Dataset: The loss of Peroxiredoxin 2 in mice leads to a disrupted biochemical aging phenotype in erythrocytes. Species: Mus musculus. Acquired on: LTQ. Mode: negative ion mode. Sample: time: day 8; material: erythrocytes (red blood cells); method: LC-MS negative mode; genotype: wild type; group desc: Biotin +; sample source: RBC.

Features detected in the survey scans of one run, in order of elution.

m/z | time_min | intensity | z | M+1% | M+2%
415.9 | 5.49 | 5.7e3 | - | - | -
676.3 | 5.49 | 5.3e3 | - | - | -
601.0 | 5.49 | 1.3e4 | - | - | -
726.3 | 5.49 | 1.2e4 | - | - | -
908.5 | 5.49 | 1.0e4 | - | - | -
408.2 | 5.49 | 1.0e4 | - | - | -
230.3 | 5.49 | 1.0e4 | - | - | -
209.2 | 5.49 | 9.4e3 | - | - | -
751.5 | 5.49 | 8.6e3 | - | - | -
773.6 | 5.49 | 8.4e3 | - | - | -
377.4 | 5.49 | 8.2e3 | - | - | -
705.2 | 5.49 | 7.3e3 | - | - | -
467.6 | 5.49 | 6.3e3 | - | - | -
502.4 | 5.49 | 6.3e3 | - | - | -
539.7 | 5.49 | 5.1e3 | - | - | -
953.4 | 5.49 | 4.8e3 | - | - | -
632.4 | 5.49 | 4.7e3 | - | - | -
700.2 | 5.49 | 3.8e3 | - | - | -
840.4 | 5.49 | 3.1e3 | - | - | -
652.6 | 5.50 | 1.3e4 | - | - | -
382.5 | 5.50 | 1.0e4 | - | - | -
610.4 | 5.50 | 8.5e3 | - | - | -
804.2 | 5.50 | 7.0e3 | - | - | -
571.2 | 5.50 | 7.0e3 | - | - | -
549.4 | 5.50 | 6.6e3 | - | - | -
485.3 | 5.50 | 6.6e3 | - | - | -
690.5 | 5.50 | 6.0e3 | - | - | -
226.4 | 5.50 | 5.9e3 | - | - | -
725.4 | 5.50 | 5.4e3 | - | - | -
370.4 | 5.50 | 5.2e3 | - | - | -
770.8 | 5.50 | 4.8e3 | - | - | -
672.5 | 5.50 | 4.8e3 | - | - | -
918.4 | 5.50 | 4.5e3 | - | - | -
945.2 | 5.50 | 3.8e3 | - | - | -
579.3 | 5.50 | 3.5e3 | - | - | -
156.2 | 5.50 | 3.1e3 | - | - | -
231.3 | 5.51 | 1.1e4 | - | - | -
736.4 | 5.51 | 7.1e3 | - | - | -
463.6 | 5.51 | 6.9e3 | - | - | -
356.5 | 5.51 | 6.3e3 | - | - | -
667.5 | 5.51 | 6.2e3 | 1 | 64 | -
628.3 | 5.51 | 5.6e3 | - | - | -
504.2 | 5.51 | 5.4e3 | - | - | -
650.7 | 5.52 | 8.9e3 | - | - | -
731.6 | 5.52 | 8.9e3 | - | - | -
835.5 | 5.52 | 8.8e3 | - | - | -
794.5 | 5.52 | 6.5e3 | - | - | -
428.7 | 5.52 | 6.3e3 | - | - | -
709.2 | 5.52 | 6.3e3 | - | - | -
806.1 | 5.52 | 6.2e3 | - | - | -
689.0 | 5.52 | 5.8e3 | - | - | -
689.6 | 5.52 | 5.4e3 | - | - | -
201.2 | 5.52 | 5.3e3 | - | - | -
391.1 | 5.52 | 4.9e3 | - | - | -
608.0 | 5.52 | 4.5e3 | - | - | -
696.5 | 5.52 | 4.3e3 | - | - | -
708.1 | 5.52 | 4.1e3 | - | - | -
452.4 | 5.52 | 4.0e3 | - | - | -
613.5 | 5.52 | 3.3e3 | - | - | -
747.8 | 5.52 | 1.8e3 | - | - | -
375.2 | 5.52 | 8.6e3 | - | - | -
762.5 | 5.52 | 8.4e3 | - | - | -
634.0 | 5.52 | 8.1e3 | - | - | -
433.4 | 5.52 | 6.8e3 | - | - | -
887.3 | 5.52 | 6.5e3 | - | - | -
779.6 | 5.52 | 6.4e3 | - | - | -
203.1 | 5.52 | 5.6e3 | - | - | -
435.2 | 5.52 | 4.0e3 | - | - | -
335.3 | 5.52 | 3.7e3 | - | - | -
685.1 | 5.52 | 3.5e3 | - | - | -
664.6 | 5.53 | 1.2e4 | - | - | -
872.2 | 5.53 | 1.0e4 | - | - | -
632.7 | 5.53 | 9.8e3 | - | - | -
328.5 | 5.53 | 8.3e3 | - | - | -
356.2 | 5.53 | 8.0e3 | - | - | -
168.2 | 5.53 | 7.2e3 | - | - | -
397.7 | 5.53 | 7.0e3 | - | - | -
592.5 | 5.53 | 6.9e3 | - | - | -
411.3 | 5.53 | 6.1e3 | - | - | -
524.4 | 5.53 | 6.1e3 | - | - | -
454.9 | 5.53 | 5.2e3 | - | - | -
556.2 | 5.53 | 3.3e3 | - | - | -
218.3 | 5.53 | 2.5e3 | - | - | -
144.3 | 5.53 | 8.7e3 | - | - | -
361.3 | 5.53 | 8.4e3 | - | - | -
153.2 | 5.53 | 6.8e3 | - | - | -
310.6 | 5.53 | 6.1e3 | - | - | -
388.3 | 5.53 | 5.6e3 | - | - | -
292.2 | 5.53 | 5.6e3 | - | - | -
868.3 | 5.53 | 4.8e3 | - | - | -
272.3 | 5.53 | 4.7e3 | - | - | -
704.3 | 5.53 | 4.5e3 | - | - | -
289.2 | 5.53 | 4.1e3 | - | - | -
216.4 | 5.53 | 3.9e3 | - | - | -
220.3 | 5.53 | 3.4e3 | - | - | -
420.4 | 5.54 | 1.2e4 | - | - | -
102.2 | 5.54 | 5.6e3 | - | - | -
464.4 | 5.54 | 5.3e3 | - | - | -
538.4 | 5.54 | 5.1e3 | - | - | -
622.5 | 5.54 | 4.5e3 | - | - | -
591.5 | 5.54 | 4.4e3 | - | - | -
641.1 | 5.54 | 4.0e3 | - | - | -
118.2 | 5.54 | 3.8e3 | - | - | -
676.8 | 5.54 | 3.5e3 | - | - | -
602.4 | 5.54 | 2.9e3 | - | - | -
886.8 | 5.55 | 1.1e4 | - | - | -
337.2 | 5.55 | 1.1e4 | - | - | -
836.1 | 5.55 | 6.7e3 | - | - | -
724.0 | 5.55 | 6.5e3 | - | - | -
520.4 | 5.55 | 6.4e3 | - | - | -
239.1 | 5.55 | 6.1e3 | - | - | -
412.6 | 5.55 | 5.1e3 | - | - | -
594.5 | 5.55 | 4.6e3 | - | - | -
715.5 | 5.55 | 4.5e3 | - | - | -
342.4 | 5.55 | 4.1e3 | - | - | -
605.6 | 5.55 | 4.1e3 | - | - | -
903.0 | 5.55 | 4.1e3 | - | - | -
176.2 | 5.55 | 3.7e3 | - | - | -
265.3 | 5.55 | 3.3e3 | - | - | -
527.7 | 5.55 | 2.6e3 | - | - | -
421.1 | 5.55 | 9.3e3 | - | - | -
407.7 | 5.55 | 9.2e3 | - | - | -
521.0 | 5.55 | 8.9e3 | - | - | -
667.8 | 5.55 | 8.1e3 | - | - | -
426.6 | 5.55 | 8.0e3 | - | - | -
803.5 | 5.55 | 7.5e3 | - | - | -
465.4 | 5.55 | 6.9e3 | - | - | -
503.2 | 5.55 | 5.9e3 | - | - | -
497.4 | 5.55 | 5.1e3 | - | - | -
726.7 | 5.55 | 4.9e3 | - | - | -
802.5 | 5.55 | 4.6e3 | - | - | -
675.7 | 5.55 | 4.5e3 | - | - | -
160.1 | 5.55 | 4.0e3 | - | - | -
677.8 | 5.55 | 4.0e3 | - | - | -
752.5 | 5.55 | 3.8e3 | - | - | -
837.7 | 5.55 | 3.6e3 | - | - | -
368.4 | 5.55 | 3.4e3 | - | - | -
414.5 | 5.55 | 3.2e3 | - | - | -
607.6 | 5.55 | 3.1e3 | - | - | -
383.4 | 5.56 | 7.9e3 | - | - | -
813.7 | 5.56 | 5.5e3 | - | - | -
694.8 | 5.56 | 5.5e3 | - | - | -
349.3 | 5.56 | 4.5e3 | - | - | -
456.7 | 5.56 | 4.4e3 | - | - | -
449.4 | 5.56 | 3.9e3 | - | - | -
486.3 | 5.56 | 3.7e3 | - | - | -
454.5 | 5.56 | 3.4e3 | - | - | -
150.2 | 5.57 | 9.5e3 | - | - | -
534.7 | 5.57 | 8.2e3 | - | - | -
374.2 | 5.57 | 6.8e3 | - | - | -
398.6 | 5.57 | 6.6e3 | - | - | -
457.5 | 5.57 | 6.2e3 | - | - | -
470.9 | 5.57 | 4.9e3 | - | - | -
702.5 | 5.57 | 4.3e3 | - | - | -
592.7 | 5.57 | 4.2e3 | - | - | -
384.5 | 5.57 | 3.7e3 | - | - | -
701.7 | 5.57 | 3.0e3 | - | - | -
740.5 | 5.57 | 2.5e3 | - | - | -
674.7 | 5.57 | 1.9e3 | - | - | -
525.3 | 5.57 | 1.2e4 | - | - | -
208.2 | 5.57 | 1.2e4 | - | - | -
271.4 | 5.57 | 1.1e4 | - | - | -
372.5 | 5.57 | 9.6e3 | - | - | -
610.8 | 5.57 | 7.9e3 | - | - | -
393.2 | 5.57 | 7.8e3 | - | - | -
392.2 | 5.57 | 7.6e3 | - | - | -
389.1 | 5.57 | 7.0e3 | - | - | -
324.3 | 5.57 | 6.9e3 | - | - | -
707.0 | 5.57 | 5.9e3 | - | - | -
642.3 | 5.57 | 4.8e3 | - | - | -
782.5 | 5.57 | 3.0e3 | - | - | -
434.4 | 5.57 | 2.6e3 | - | - | -
507.3 | 5.58 | 9.0e3 | - | - | -
667.5 | 5.58 | 6.9e3 | - | - | -
902.6 | 5.58 | 4.2e3 | - | - | -
697.4 | 5.58 | 4.1e3 | - | - | -
210.2 | 5.58 | 3.8e3 | - | - | -
262.3 | 5.58 | 2.5e3 | - | - | -
527.3 | 5.58 | 2.3e3 | - | - | -
565.3 | 5.58 | 2.0e3 | - | - | -
662.6 | 5.59 | 1.1e4 | - | - | -
805.1 | 5.59 | 1.1e4 | - | - | -
178.3 | 5.59 | 7.9e3 | - | - | -
690.1 | 5.59 | 6.5e3 | - | - | -
225.2 | 5.59 | 6.5e3 | - | - | -
822.4 | 5.59 | 6.0e3 | - | - | -
640.2 | 5.59 | 5.1e3 | - | - | -
802.3 | 5.59 | 4.5e3 | - | - | -
493.3 | 5.59 | 4.2e3 | - | - | -
868.8 | 5.59 | 3.9e3 | - | - | -
392.5 | 5.59 | 1.2e4 | - | - | -
882.1 | 5.59 | 8.3e3 | - | - | -
653.9 | 5.59 | 8.2e3 | - | - | -
691.2 | 5.59 | 6.6e3 | - | - | -
854.2 | 5.59 | 5.5e3 | - | - | -
584.4 | 5.59 | 4.3e3 | - | - | -
116.2 | 5.59 | 4.2e3 | - | - | -
571.1 | 5.59 | 3.3e3 | - | - | -
477.4 | 5.60 | 1.2e4 | - | - | -
441.5 | 5.60 | 1.2e4 | - | - | -
621.6 | 5.60 | 1.0e4 | - | - | -
848.3 | 5.60 | 7.5e3 | - | - | -
464.5 | 5.60 | 5.5e3 | - | - | -
296.3 | 5.60 | 5.3e3 | - | - | -
693.2 | 5.60 | 5.2e3 | - | - | -
738.6 | 5.60 | 4.6e3 | - | - | -
440.8 | 5.60 | 4.2e3 | - | - | -
258.4 | 5.60 | 4.1e3 | - | - | -
411.5 | 5.60 | 3.8e3 | - | - | -
463.5 | 5.60 | 3.3e3 | - | - | -
793.4 | 5.61 | 9.1e3 | - | - | -
413.1 | 5.61 | 6.0e3 | - | - | -
470.0 | 5.61 | 5.3e3 | - | - | -
202.4 | 5.61 | 4.8e3 | - | - | -
728.8 | 5.61 | 2.9e3 | - | - | -
837.3 | 5.61 | 6.8e3 | - | - | -
596.6 | 5.61 | 6.2e3 | - | - | -
478.4 | 5.62 | 1.3e4 | - | - | -
239.4 | 5.62 | 1.2e4 | - | - | -
661.1 | 5.62 | 1.2e4 | - | - | -
410.5 | 5.62 | 1.1e4 | - | - | -
334.5 | 5.62 | 1.1e4 | - | - | -
669.5 | 5.62 | 9.1e3 | - | - | -
195.2 | 5.62 | 7.8e3 | - | - | -
368.2 | 5.62 | 7.5e3 | - | - | -
829.5 | 5.62 | 5.7e3 | - | - | -
823.4 | 5.62 | 5.2e3 | - | - | -
543.6 | 5.62 | 3.1e3 | - | - | -
134.3 | 5.63 | 1.3e4 | - | - | -
764.6 | 5.63 | 1.2e4 | - | - | -
430.5 | 5.63 | 1.1e4 | - | - | -
765.4 | 5.63 | 1.0e4 | - | - | -
438.3 | 5.63 | 1.0e4 | - | - | -
136.1 | 5.63 | 9.3e3 | - | - | -
795.5 | 5.63 | 9.2e3 | - | - | -
722.2 | 5.63 | 9.2e3 | - | - | -
181.2 | 5.63 | 8.7e3 | - | - | -
443.3 | 5.63 | 8.3e3 | - | - | -
280.3 | 5.63 | 8.2e3 | - | - | -
449.6 | 5.63 | 6.9e3 | 1 | 47 | -
191.2 | 5.63 | 6.1e3 | - | - | -
441.1 | 5.63 | 6.0e3 | - | - | -
735.9 | 5.63 | 5.4e3 | - | - | -
126.1 | 5.63 | 4.3e3 | - | - | -
362.2 | 5.63 | 1.2e4 | - | - | -
469.2 | 5.63 | 1.1e4 | - | - | -
386.7 | 5.63 | 1.1e4 | - | - | -
572.1 | 5.63 | 1.1e4 | - | - | -
432.2 | 5.63 | 9.0e3 | - | - | -
193.2 | 5.63 | 7.9e3 | - | - | -
437.4 | 5.63 | 6.4e3 | - | - | -
436.3 | 5.63 | 5.2e3 | - | - | -
160.0 | 5.63 | 4.8e3 | - | - | -
785.9 | 5.63 | 4.6e3 | - | - | -
617.4 | 5.63 | 4.2e3 | - | - | -
588.5 | 5.63 | 3.6e3 | - | - | -
442.2 | 5.64 | 1.2e4 | - | - | -
726.6 | 5.64 | 1.2e4 | - | - | -
138.2 | 5.64 | 1.2e4 | - | - | -
225.0 | 5.64 | 9.9e3 | - | - | -
130.2 | 5.64 | 9.5e3 | - | - | -
466.3 | 5.64 | 8.2e3 | - | - | -
706.7 | 5.64 | 6.6e3 | - | - | -
504.5 | 5.64 | 6.3e3 | - | - | -
197.2 | 5.64 | 6.2e3 | - | - | -
128.1 | 5.64 | 5.1e3 | - | - | -
641.4 | 5.65 | 1.2e4 | - | - | -
251.3 | 5.65 | 1.1e4 | - | - | -
211.2 | 5.65 | 1.1e4 | - | - | -
609.9 | 5.65 | 1.0e4 | - | - | -
484.1 | 5.65 | 8.5e3 | - | - | -
162.3 | 5.65 | 7.5e3 | - | - | -
354.4 | 5.65 | 7.0e3 | - | - | -
842.8 | 5.65 | 5.0e3 | - | - | -
250.2 | 5.65 | 4.9e3 | - | - | -
189.3 | 5.65 | 1.2e4 | - | - | -
696.2 | 5.65 | 7.7e3 | - | - | -
497.5 | 5.66 | 1.2e4 | - | - | -
200.1 | 5.66 | 9.9e3 | - | - | -
373.7 | 5.66 | 9.9e3 | - | - | -
908.1 | 5.66 | 9.5e3 | - | - | -
374.6 | 5.66 | 7.7e3 | - | - | -
564.6 | 5.66 | 7.5e3 | - | - | -
629.3 | 5.66 | 7.3e3 | - | - | -
482.7 | 5.66 | 6.7e3 | - | - | -
534.4 | 5.66 | 6.2e3 | - | - | -
687.8 | 5.66 | 6.1e3 | - | - | -
176.2 | 5.66 | 5.6e3 | - | - | -
537.5 | 5.66 | 5.0e3 | - | - | -
287.3 | 5.66 | 4.9e3 | - | - | -
592.6 | 5.66 | 4.5e3 | - | - | -
429.4 | 5.66 | 4.2e3 | - | - | -
512.0 | 5.66 | 4.2e3 | - | - | -
628.7 | 5.67 | 1.3e4 | - | - | -
459.2 | 5.67 | 9.3e3 | 1 | 40 | -
148.2 | 5.67 | 7.2e3 | - | - | -
598.9 | 5.67 | 6.0e3 | - | - | -
555.4 | 5.67 | 4.2e3 | - | - | -
712.4 | 5.67 | 2.4e3 | - | - | -
872.2 | 5.67 | 9.8e3 | - | - | -
785.4 | 5.67 | 7.9e3 | - | - | -
728.9 | 5.67 | 7.4e3 | - | - | -
732.8 | 5.67 | 7.3e3 | - | - | -
226.3 | 5.67 | 6.2e3 | - | - | -
869.1 | 5.67 | 6.0e3 | - | - | -
902.0 | 5.67 | 5.9e3 | - | - | -
707.8 | 5.67 | 4.9e3 | - | - | -
612.8 | 5.67 | 4.9e3 | - | - | -
273.3 | 5.67 | 4.5e3 | - | - | -
563.4 | 5.67 | 4.1e3 | - | - | -
400.3 | 5.67 | 3.3e3 | - | - | -
372.9 | 5.68 | 1.3e4 | - | - | -
392.6 | 5.68 | 1.2e4 | - | - | -
222.3 | 5.68 | 1.1e4 | - | - | -
709.3 | 5.68 | 7.7e3 | - | - | -
881.8 | 5.68 | 7.6e3 | - | - | -
868.0 | 5.68 | 5.7e3 | - | - | -
670.1 | 5.68 | 3.1e3 | - | - | -
208.2 | 5.68 | 2.8e3 | - | - | -
863.3 | 5.69 | 9.0e3 | - | - | -
393.9 | 5.69 | 6.4e3 | - | - | -
610.6 | 5.69 | 5.8e3 | - | - | -
694.1 | 5.69 | 5.5e3 | - | - | -
692.8 | 5.69 | 3.7e3 | - | - | -
302.5 | 5.69 | 3.6e3 | - | - | -
889.2 | 5.69 | 3.4e3 | - | - | -
441.5 | 5.69 | 1.2e4 | - | - | -
645.7 | 5.69 | 1.2e4 | - | - | -
526.4 | 5.69 | 8.9e3 | - | - | -
424.5 | 5.69 | 8.6e3 | - | - | -
392.3 | 5.69 | 8.6e3 | - | - | -
393.4 | 5.69 | 7.8e3 | - | - | -
442.5 | 5.69 | 7.6e3 | - | - | -
425.3 | 5.69 | 6.7e3 | - | - | -
806.2 | 5.69 | 6.6e3 | - | - | -
463.8 | 5.69 | 6.6e3 | - | - | -
242.5 | 5.69 | 6.5e3 | - | - | -
708.9 | 5.69 | 5.6e3 | - | - | -
868.3 | 5.69 | 5.3e3 | - | - | -
690.0 | 5.69 | 5.2e3 | - | - | -
508.8 | 5.69 | 5.0e3 | - | - | -
292.4 | 5.69 | 4.8e3 | - | - | -
263.3 | 5.69 | 4.2e3 | - | - | -
521.4 | 5.69 | 3.8e3 | - | - | -
391.1 | 5.69 | 3.1e3 | - | - | -
527.5 | 5.70 | 1.2e4 | - | - | -
845.4 | 5.70 | 1.2e4 | - | - | -
452.4 | 5.70 | 1.1e4 | - | - | -
206.4 | 5.70 | 8.6e3 | - | - | -
513.5 | 5.70 | 8.1e3 | - | - | -
418.5 | 5.70 | 7.7e3 | - | - | -
622.6 | 5.70 | 5.0e3 | - | - | -
484.0 | 5.70 | 4.8e3 | - | - | -
498.8 | 5.70 | 4.7e3 | - | - | -
234.2 | 5.70 | 4.5e3 | - | - | -
154.2 | 5.70 | 4.4e3 | - | - | -
426.3 | 5.70 | 3.7e3 | - | - | -
466.4 | 5.70 | 3.0e3 | - | - | -
522.8 | 5.70 | 2.9e3 | - | - | -
747.4 | 5.70 | 2.7e3 | - | - | -
847.1 | 5.71 | 1.1e4 | - | - | -
359.4 | 5.71 | 9.4e3 | - | - | -
369.3 | 5.71 | 7.1e3 | - | - | -
398.9 | 5.71 | 6.1e3 | - | - | -
513.1 | 5.71 | 5.4e3 | - | - | -
421.4 | 5.71 | 4.8e3 | - | - | -
240.2 | 5.71 | 4.0e3 | - | - | -
378.4 | 5.71 | 4.0e3 | - | - | -
769.4 | 5.71 | 3.7e3 | - | - | -
544.6 | 5.71 | 3.3e3 | - | - | -
738.6 | 5.71 | 2.9e3 | - | - | -
491.3 | 5.71 | 2.6e3 | - | - | -
306.2 | 5.71 | 2.6e3 | - | - | -
723.5 | 5.71 | 9.5e3 | 1 | 50 | -
419.5 | 5.71 | 7.2e3 | - | - | -
748.7 | 5.71 | 7.2e3 | - | - | -
504.8 | 5.71 | 4.5e3 | - | - | -
387.2 | 5.71 | 4.2e3 | - | - | -
275.0 | 5.71 | 3.7e3 | - | - | -
433.7 | 5.71 | 3.1e3 | - | - | -
307.3 | 5.71 | 3.0e3 | - | - | -
536.5 | 5.71 | 1.7e3 | - | - | -
402.4 | 5.72 | 1.2e4 | - | - | -
215.3 | 5.72 | 1.0e4 | - | - | -
262.4 | 5.72 | 3.6e3 | - | - | -
492.6 | 5.72 | 3.2e3 | - | - | -
204.2 | 5.72 | 3.0e3 | - | - | -
849.5 | 5.72 | 2.6e3 | - | - | -
642.1 | 5.73 | 7.5e3 | - | - | -
363.6 | 5.73 | 5.8e3 | - | - | -
461.4 | 5.73 | 5.5e3 | - | - | -
456.6 | 5.73 | 4.9e3 | - | - | -
854.5 | 5.73 | 4.8e3 | - | - | -
695.6 | 5.73 | 4.7e3 | - | - | -
386.3 | 5.73 | 3.6e3 | - | - | -
503.4 | 5.73 | 2.4e3 | - | - | -
886.1 | 5.73 | 1.2e4 | - | - | -
252.5 | 5.73 | 9.6e3 | - | - | -
785.6 | 5.73 | 4.0e3 | - | - | -
502.6 | 5.73 | 3.7e3 | - | - | -
